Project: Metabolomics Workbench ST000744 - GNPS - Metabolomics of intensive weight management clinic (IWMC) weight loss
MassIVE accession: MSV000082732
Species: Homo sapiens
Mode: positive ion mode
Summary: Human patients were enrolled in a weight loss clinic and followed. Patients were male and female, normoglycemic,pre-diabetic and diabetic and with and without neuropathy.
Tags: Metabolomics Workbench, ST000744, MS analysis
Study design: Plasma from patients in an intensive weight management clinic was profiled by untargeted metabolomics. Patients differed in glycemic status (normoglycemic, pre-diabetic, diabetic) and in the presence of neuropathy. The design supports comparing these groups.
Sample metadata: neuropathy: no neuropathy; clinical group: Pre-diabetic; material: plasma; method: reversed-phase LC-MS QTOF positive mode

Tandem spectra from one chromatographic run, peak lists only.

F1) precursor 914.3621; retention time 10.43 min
610.8732 100
609.8665 87
611.8790 75
612.8840 44
896.8702 23
895.8680 17
613.8897 16
592.5366 15
593.5402 9
608.8582 9

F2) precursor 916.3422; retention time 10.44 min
916.3419 100
611.8806 45
612.8862 41
613.8920 16
610.8716 5
614.8957 2
897.8766 1
59.0621 1

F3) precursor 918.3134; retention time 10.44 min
613.8918 100
614.8968 14
612.8857 14
603.5372 1

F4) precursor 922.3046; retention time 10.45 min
922.3069 100
577.5272 3
601.5162 3
578.5212 3
615.9069 3
575.5103 2
649.5198 2
617.9032 2
88.1124 2
613.8925 2

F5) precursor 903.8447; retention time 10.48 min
604.5389 100
603.5341 59
886.7878 18
602.5211 12
605.5421 11
579.5286 11
606.5494 10
580.5269 9
630.5443 8
578.5232 8

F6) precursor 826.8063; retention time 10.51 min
553.5102 100
552.5070 92
551.5034 26
581.5417 6
525.4790 5
524.4756 5
580.5364 5
523.4704 2
824.1365 1
239.2351 1

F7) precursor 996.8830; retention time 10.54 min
996.8975 100
88.1126 14
603.5367 2
952.8729 1
653.5353 1
651.5595 1
137.0704 1
605.5686 1
577.5208 1
651.5181 1

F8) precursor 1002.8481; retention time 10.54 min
1002.8564 100
102.0912 19
144.1002 12
681.5914 6
655.5647 5
577.5181 4
985.7162 4
960.8652 4
603.5490 3
942.7428 3

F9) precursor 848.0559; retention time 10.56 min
575.5038 100
550.4902 31
603.5281 28
549.4759 27
576.5021 27
549.4913 27
550.5173 23
577.5099 22
574.4885 22
547.4717 22

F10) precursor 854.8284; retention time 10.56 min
580.5291 100
579.5288 67
581.5352 64
554.5140 53
553.5112 41
555.5164 29
578.5213 25
552.5076 19
551.5014 7
577.5282 5

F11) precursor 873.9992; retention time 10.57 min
575.5046 100
576.5089 96
600.5060 59
601.5233 56
577.5187 49
856.7516 48
602.5300 34
574.4912 30
599.5026 30
578.5239 19

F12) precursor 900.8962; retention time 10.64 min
601.5200 100
603.5349 54
883.7789 19
627.5364 11
577.5190 8
618.6185 8
599.5037 7
579.5356 6
575.5064 4
865.7674 2
